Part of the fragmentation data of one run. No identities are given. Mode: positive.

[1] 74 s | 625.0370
strong (>30%): 622.029
medium (5-30%): 623.032 540.006
weak (<5%): 477.989 558.017

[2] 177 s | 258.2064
strong (>30%): 240.196 222.187 258.207
medium (5-30%): 241.201 95.086 223.190
weak (<5%): 140.104

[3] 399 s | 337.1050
strong (>30%): 319.195 320.198
medium (5-30%): 335.183

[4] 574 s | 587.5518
strong (>30%): 587.551
medium (5-30%): 558.017

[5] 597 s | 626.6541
strong (>30%): 623.033 624.034
medium (5-30%): 541.009 559.015 190.900 625.039 478.993 542.014
weak (<5%): 540.007 622.030 560.024 351.963

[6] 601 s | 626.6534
strong (>30%): 623.033 624.035
medium (5-30%): 541.010 190.904 625.033 542.007 559.019 622.024
weak (<5%): 477.998 478.992 476.996 560.018 540.002 415.978 394.971 331.953 393.962 289.943 456.992 413.985 416.975

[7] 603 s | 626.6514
strong (>30%): 623.032 624.034
medium (5-30%): 541.011 625.036 190.901 622.030
weak (<5%): 478.996 559.013 394.971 478.001 542.013 456.985 540.009

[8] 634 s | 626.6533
strong (>30%): 623.032 624.035
medium (5-30%): 541.007 190.902 540.005 542.009 478.991 625.036 393.970 559.018 622.027
weak (<5%): 477.991 289.941 125.991 124.086 414.975

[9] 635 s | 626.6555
strong (>30%): 623.032 624.035
medium (5-30%): 190.903 541.010 625.029 478.987 542.010 560.023
weak (<5%): 559.014 477.993 413.977 191.898 558.023 415.971 475.999 274.935 351.965

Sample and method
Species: Mus musculus
Mass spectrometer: maXis
Study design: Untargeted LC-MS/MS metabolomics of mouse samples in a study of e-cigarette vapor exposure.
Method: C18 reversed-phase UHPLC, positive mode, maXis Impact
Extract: methanol
Study: SEED - - E-cig
